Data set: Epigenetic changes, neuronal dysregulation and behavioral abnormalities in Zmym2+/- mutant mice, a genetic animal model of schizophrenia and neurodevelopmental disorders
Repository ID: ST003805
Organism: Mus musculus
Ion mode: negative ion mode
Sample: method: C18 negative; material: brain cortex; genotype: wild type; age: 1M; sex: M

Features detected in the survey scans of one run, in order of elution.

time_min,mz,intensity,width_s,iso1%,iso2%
16.07,161.994,5.0e5,26,-,-
16.07,136.898,4.5e5,2,-,-
16.07,309.152,3.5e5,4,-,-
16.08,150.001,2.8e6,30,-,-
16.08,149.999,2.1e6,17,-,-
16.08,99.926,6.9e5,3,-,-
16.08,138.890,6.8e5,30,-,-
16.08,109.008,6.0e5,46,-,-
16.08,110.001,5.8e5,31,-,-
16.08,79.957,5.5e5,4,-,-
16.08,149.946,5.2e5,6,-,-
16.08,109.007,4.8e5,2,-,-
16.08,96.960,4.7e5,13,-,-
16.08,129.970,4.3e5,20,-,-
16.08,397.077,3.7e5,6,-,-
16.08,170.010,1.1e6,23,-,-
16.08,249.919,1.0e6,27,-,-
16.08,150.012,9.6e5,3,-,-
16.08,150.004,8.1e5,6,-,-
16.08,90.009,7.9e5,1,-,-
16.08,148.999,3.5e5,11,-,-
16.08,149.974,6.5e5,3,-,-
16.09,150.014,1.0e6,3,-,-
16.09,152.001,4.1e5,16,-,-
16.11,116.931,6.4e5,1,-,-
16.11,161.940,3.7e5,21,-,-
16.11,97.988,3.3e5,13,-,-
16.12,109.001,5.4e5,6,-,-
16.12,111.008,4.6e5,28,-,-
16.12,134.900,4.4e5,12,-,-
16.12,150.044,3.8e5,2,-,-
16.12,116.932,3.3e5,14,-,-
16.12,212.075,1.6e6,1,-,-
16.12,131.036,1.2e6,1,-,-
16.12,107.036,4.7e5,2,-,-
16.12,149.968,4.2e5,4,-,-
16.13,137.892,2.5e6,3,-,-
16.13,134.889,4.2e5,2,-,-
16.16,106.041,2.3e6,1,-,-
16.17,212.075,3.0e6,1,-,-
16.17,107.036,2.9e6,1,-,-
16.17,149.981,8.4e5,1,-,-
16.17,150.006,7.2e5,3,-,-
16.17,149.984,6.5e5,5,-,-
16.17,124.004,5.1e5,5,-,-
16.17,90.009,4.4e5,1,-,-
16.17,80.965,4.2e5,5,-,-
16.17,150.020,4.0e5,2,-,-
16.17,109.999,3.8e5,17,-,-
16.19,136.898,3.4e5,2,-,-
16.20,137.892,2.3e6,3,-,-
16.20,125.929,4.9e5,32,-,-
16.21,161.913,2.8e6,3,-,-
16.21,123.003,9.4e5,20,-,-
16.21,116.924,3.6e5,3,-,-
16.22,149.976,8.0e5,1,-,-
16.22,150.014,7.1e5,2,-,-
16.23,134.900,4.1e5,9,-,-
16.25,159.939,1.5e6,23,14,-
16.25,90.986,1.0e6,24,-,-
16.25,99.926,7.1e5,21,-,-
16.25,114.949,4.5e5,12,-,-
16.25,134.889,4.1e5,5,-,-
16.25,149.988,2.2e6,10,-,-
16.25,90.009,1.8e6,1,-,-
16.25,133.052,9.2e5,2,-,-
16.25,83.025,8.9e5,2,-,-
16.25,130.041,7.9e5,2,-,-
16.25,94.004,4.7e5,11,-,-
16.25,411.093,4.7e5,9,-,-
16.25,150.009,4.4e5,3,-,-
16.26,150.013,9.7e5,1,-,-
16.26,150.241,3.6e5,21,-,-
16.27,149.989,1.7e6,8,-,-
16.28,134.889,4.1e5,4,-,-
16.29,149.974,5.3e5,4,-,-
16.29,160.937,3.9e5,20,-,-
16.29,212.075,1.6e6,1,-,-
16.30,107.036,1.4e6,2,-,-
16.30,83.025,5.6e5,2,-,-
16.30,90.009,4.8e5,1,-,-
16.30,118.927,1.3e6,21,-,-
16.30,156.944,7.4e5,20,-,-
16.30,116.933,3.9e5,17,-,-
16.30,109.001,4.8e5,9,-,-
16.30,114.949,4.5e5,6,-,-
16.30,116.924,4.0e5,5,-,-
16.31,150.007,5.9e5,2,-,-
16.31,309.174,1.8e6,15,15,-
16.31,280.166,6.9e5,8,-,-
16.31,216.853,4.7e5,6,-,-
16.31,134.889,3.9e5,7,-,-
16.32,134.890,3.3e5,5,-,-
16.34,136.999,8.2e5,37,-,-
16.34,106.041,2.4e6,2,-,-
16.34,150.021,3.5e5,1,-,-
16.34,149.968,3.5e5,2,-,-
16.34,134.900,3.9e5,6,-,-
16.36,150.012,7.5e5,1,-,-
16.37,109.000,4.6e5,5,-,-
16.37,323.189,1.1e6,3,20,-
16.37,321.174,7.8e5,2,19,51
16.37,210.991,7.1e5,11,-,-
16.37,183.012,7.0e5,2,-,-
16.37,353.199,6.5e5,2,22,-
16.37,150.009,4.5e5,4,-,-
16.37,114.949,4.1e5,8,-,-
16.38,149.988,1.9e6,9,-,-
16.38,131.036,1.1e6,2,-,-
16.38,192.944,8.0e5,16,-,-
16.38,821.565,4.8e5,2,47,-
16.38,136.898,3.5e5,4,-,-
16.38,96.960,4.5e5,6,-,-
16.38,109.000,4.3e5,5,-,-
16.39,85.999,3.9e5,5,-,-
16.41,107.036,2.4e6,1,-,-
16.41,131.036,1.4e6,1,-,-
16.41,107.044,7.1e5,1,-,-
16.41,145.052,7.1e5,1,-,-
16.41,90.010,4.4e5,1,-,-
16.41,83.025,3.5e5,2,-,-
16.41,116.925,3.3e5,5,-,-
16.42,150.015,3.6e5,3,-,-
16.42,138.970,2.0e6,10,-,-
16.42,149.988,1.9e6,18,-,-
16.42,150.970,9.2e5,14,-,-
16.42,383.189,6.2e5,2,28,-
16.42,224.971,6.0e5,7,-,-
16.42,222.955,4.3e5,4,-,-
16.42,194.960,3.8e5,10,-,-
16.42,134.899,3.5e5,12,-,-
16.42,250.940,3.5e5,12,-,-
16.42,150.021,3.3e5,2,-,-
16.43,107.036,1.6e6,1,-,-
16.43,131.036,1.5e6,1,-,-
16.43,130.041,5.2e5,3,-,-
16.43,145.052,5.2e5,1,-,-
16.45,122.976,3.0e6,1,-,-
16.46,149.989,2.0e6,4,-,-
16.46,150.013,5.6e5,5,-,-
16.49,150.020,3.6e5,2,-,-
16.50,107.036,2.6e6,1,-,-
16.50,131.036,1.5e6,1,-,-
16.50,145.052,8.2e5,1,-,-
16.50,83.025,6.5e5,1,-,-
16.50,133.052,5.9e5,2,-,-
16.50,328.183,3.7e5,3,-,-
16.50,109.000,3.3e5,3,-,-
16.50,149.989,2.0e6,3,-,-
16.50,137.892,1.8e6,3,-,-
16.50,150.008,5.9e5,2,-,-
16.50,321.210,5.9e5,9,-,-
16.50,130.041,5.0e5,2,-,-
16.50,157.052,4.9e5,2,-,-
16.50,149.982,4.5e5,5,-,-
16.50,367.215,4.3e5,11,-,-
16.50,109.001,3.3e5,8,-,-
16.51,122.976,2.7e6,5,-,-
16.51,149.979,5.4e5,1,-,-
16.51,149.974,5.0e5,1,-,-
16.51,122.976,2.2e6,1,-,-
16.51,90.986,4.8e5,7,-,-
16.54,145.052,1.5e6,1,-,-
16.54,133.052,1.1e6,2,-,-
16.54,90.009,8.0e5,1,-,-
16.54,83.025,6.8e5,1,-,-
16.54,130.041,6.8e5,2,-,-
16.54,172.063,6.4e5,3,-,-
16.55,150.010,3.4e5,3,-,-
16.55,117.929,2.7e6,3,-,-
16.55,309.280,2.3e6,2,20,-
16.56,132.900,2.7e6,3,-,-
16.56,137.892,2.0e6,2,-,-
16.56,99.925,3.9e5,2,-,-
16.56,821.565,3.4e5,5,45,-
16.59,107.036,8.4e5,1,-,-
16.59,83.025,4.6e5,1,-,-
16.59,149.975,5.9e5,2,-,-
16.59,213.078,3.5e5,2,-,-
16.60,137.892,1.6e6,4,-,-
16.61,149.975,5.1e5,5,-,-
16.62,122.976,1.9e6,4,-,-
16.63,131.036,1.2e6,1,-,-
16.63,107.036,8.7e5,2,-,-
16.63,157.052,3.9e5,1,-,-
16.63,145.052,3.9e5,1,-,-
16.63,130.041,3.7e5,1,-,-
16.63,212.075,2.8e6,2,-,-
16.63,149.989,1.1e6,1,-,-
16.64,146.960,4.4e5,31,-,-
16.64,107.008,3.3e5,20,-,-
16.67,145.052,1.2e6,1,-,-
16.67,107.044,8.9e5,1,-,-
16.67,133.052,8.6e5,1,-,-
16.67,83.025,7.8e5,1,-,-
16.67,130.041,6.9e5,1,-,-
16.68,212.075,3.0e6,2,11,5
16.68,131.036,2.8e6,1,-,-
16.68,145.052,1.7e6,1,-,-
16.68,107.044,1.1e6,1,-,-
